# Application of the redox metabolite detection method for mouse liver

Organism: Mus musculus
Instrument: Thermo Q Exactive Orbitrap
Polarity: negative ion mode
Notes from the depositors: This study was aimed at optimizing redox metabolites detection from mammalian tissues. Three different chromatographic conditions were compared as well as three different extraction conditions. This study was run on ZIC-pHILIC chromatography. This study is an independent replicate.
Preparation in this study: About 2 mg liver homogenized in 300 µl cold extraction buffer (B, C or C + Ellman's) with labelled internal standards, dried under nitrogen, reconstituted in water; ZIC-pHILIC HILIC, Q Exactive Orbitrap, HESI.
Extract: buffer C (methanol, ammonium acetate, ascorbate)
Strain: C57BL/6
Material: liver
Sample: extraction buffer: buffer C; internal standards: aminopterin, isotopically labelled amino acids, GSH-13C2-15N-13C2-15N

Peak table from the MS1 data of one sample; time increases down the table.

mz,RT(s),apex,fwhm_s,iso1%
123.009,761,2.2e4,50,-
258.891,764,3.6e4,54,-
133.066,764,2.5e4,171,-
162.093,764,2.2e4,61,-
232.925,768,6.7e4,28,-
78.959,768,5.0e4,79,-
240.871,768,3.9e4,13,-
579.028,769,3.0e4,14,-
234.872,769,2.4e4,15,-
213.143,770,2.5e4,57,-
96.985,770,2.5e4,46,-
149.010,770,2.4e4,13,-
238.870,770,2.3e4,9,-
171.075,770,2.1e4,20,-
140.035,770,2.0e4,11,-
285.155,772,3.4e4,15,-
237.871,772,2.5e4,8,-
271.022,772,2.3e4,13,-
349.042,775,2.2e4,14,-
113.036,775,2.1e4,11,-
94.030,775,2.1e4,44,-
132.086,777,2.1e4,20,-
189.004,779,8.8e4,18,-
251.016,779,3.7e4,24,-
295.885,779,2.8e4,30,-
225.186,779,2.1e4,8,-
140.966,783,4.4e4,205,-
204.913,786,6.2e4,266,-
297.883,786,2.9e4,9,-
134.973,786,2.4e4,100,-
242.221,788,2.2e4,20,-
139.077,788,2.2e4,35,-
96.978,790,5.5e4,7,-
235.122,794,4.8e4,50,-
113.036,794,2.3e4,18,-
434.844,794,2.1e4,12,-
223.077,794,2.1e4,7,-
122.968,797,1.1e5,142,-
94.993,797,7.7e4,96,-
220.936,797,2.5e4,28,-
305.213,799,2.7e4,8,-
177.029,801,3.9e4,20,-
144.976,801,2.4e4,81,-
145.087,801,2.1e4,50,-
354.879,803,2.6e4,9,-
159.103,803,2.5e4,48,-
296.883,803,2.5e4,9,-
213.150,803,2.2e4,35,-
310.878,805,3.2e4,8,-
176.942,805,2.4e4,48,-
220.147,807,4.7e4,7,-
111.045,807,3.0e4,54,-
199.134,810,2.6e4,67,-
135.945,810,2.5e4,70,-
262.153,810,2.3e4,9,-
239.140,812,3.3e4,59,-
280.905,812,3.1e4,26,-
394.851,812,2.6e4,66,-
114.056,812,2.2e4,26,-
96.978,814,6.1e4,9,-
86.025,814,2.7e4,37,-
96.970,816,1.6e5,15,-
100.986,818,1.9e5,26,-
169.087,818,4.9e4,240,-
295.885,820,2.6e4,7,-
96.977,821,5.6e4,7,-
221.182,823,2.8e4,7,-
212.075,823,2.2e4,65,-
199.000,825,3.0e4,63,-
162.093,825,2.2e4,102,-
344.853,825,2.0e4,11,-
394.965,827,1.8e5,4,-
163.113,827,2.8e4,9,-
84.991,827,2.1e4,49,-
198.954,829,5.8e4,318,-
119.035,829,2.1e4,9,-
251.165,829,2.1e4,6,-
115.040,832,1.4e5,47,-
111.020,832,3.5e4,114,-
400.868,832,2.1e4,13,-
188.955,832,2.1e4,33,-
183.103,834,3.9e4,201,-
123.009,834,2.9e4,14,-
94.030,834,2.0e4,32,-
128.997,836,8.3e4,350,-
162.960,838,1.2e5,73,-
246.930,838,4.9e4,4,-
97.030,838,3.0e4,77,-
125.900,838,2.1e4,34,-
96.977,840,6.3e4,7,-
134.048,840,4.9e4,24,-
174.955,840,3.2e4,148,-
236.174,840,2.4e4,4,-
149.061,840,2.3e4,48,-
139.077,840,2.1e4,52,-
154.948,842,1.3e5,164,-
264.908,842,2.5e4,6,-
171.007,842,2.2e4,12,-
173.958,845,4.3e4,171,-
285.038,845,4.1e4,21,-
391.003,845,2.7e4,24,-
179.056,845,2.3e4,76,-
114.056,845,2.2e4,9,-
151.077,846,2.5e4,17,-
141.056,846,2.3e4,17,-
313.186,848,4.8e4,18,-
185.091,848,4.6e4,21,-
131.035,848,4.5e4,62,-
351.010,848,3.1e4,17,-
219.066,848,2.8e4,22,-
357.027,848,2.6e4,9,-
203.089,848,2.5e4,16,-
213.143,848,2.4e4,91,-
197.082,848,2.1e4,9,-
211.134,849,2.8e4,14,-
157.051,849,2.5e4,96,-
207.139,849,2.2e4,101,-
117.019,851,1.6e5,129,-
221.182,851,3.0e4,8,-
225.186,851,2.1e4,9,-
142.999,851,2.1e4,26,-
129.019,852,1.5e5,217,-
145.051,852,6.0e4,118,-
272.883,852,3.4e4,15,-
93.001,852,3.3e4,59,-
96.978,854,7.1e4,17,-
195.906,854,3.5e4,29,-
244.167,855,3.3e4,18,-
115.040,857,1.5e5,54,-
162.960,857,1.3e5,27,-
235.954,857,2.4e4,17,-
137.967,857,2.2e4,26,-
159.103,858,3.1e4,27,-
145.087,858,2.4e4,36,-
147.030,860,9.3e4,18,-
117.056,860,3.0e4,122,-
236.005,860,2.6e4,9,-
96.009,861,3.0e4,78,-
294.135,861,2.3e4,8,-
100.986,863,2.0e5,48,-
88.040,863,6.7e4,186,-
93.019,863,2.3e4,35,-
108.046,863,2.0e4,46,-
112.937,864,3.4e4,11,-
126.020,864,2.5e4,11,-
130.051,864,2.2e4,24,-
306.167,864,2.1e4,3,-
94.993,866,1.1e5,54,-
180.958,866,6.2e4,421,-
153.092,866,3.1e4,84,-
286.060,867,3.3e4,3,-
125.024,867,2.9e4,48,-
174.017,867,2.4e4,36,-
187.061,870,2.2e4,39,-
148.962,874,2.7e4,29,-
139.077,874,2.0e4,18,-
127.040,875,2.9e4,175,-
194.940,875,2.7e4,11,-
141.019,875,2.2e4,14,-
142.999,877,2.1e4,21,-
262.907,878,1.1e5,311,-
117.929,878,3.1e4,32,-
135.945,878,2.3e4,44,-
168.013,878,2.0e4,35,-
96.977,880,6.1e4,20,-
163.040,880,2.0e4,24,-
221.182,881,2.7e4,6,-
138.942,881,2.3e4,27,-
286.060,883,3.3e4,5,-
177.029,883,2.3e4,9,-
238.889,884,2.6e4,11,-
272.883,886,3.4e4,5,-
108.045,886,2.2e4,8,-
312.914,887,3.2e4,45,-
236.005,889,2.4e4,11,-
254.015,890,6.3e4,51,-
100.986,893,2.0e5,72,-
298.914,893,2.9e4,11,-
434.844,893,2.4e4,10,-
149.061,893,2.3e4,12,-
116.072,895,2.7e4,45,-
197.082,895,2.1e4,9,-
74.994,896,4.4e4,358,-
163.113,896,2.7e4,91,-
220.936,896,2.6e4,17,-
320.896,896,2.6e4,21,-
142.051,896,2.1e4,18,-
96.977,898,5.3e4,11,-
166.957,898,2.4e4,33,-
199.134,898,2.3e4,56,-
114.020,898,2.2e4,24,-
294.135,898,2.2e4,4,-
123.045,898,2.0e4,21,-
125.097,899,2.3e4,112,-
84.991,899,2.1e4,21,-
179.056,899,2.1e4,14,-
94.993,901,1.4e5,27,-
280.905,901,2.7e4,9,-
306.897,902,2.9e4,10,-
255.901,902,2.1e4,5,-
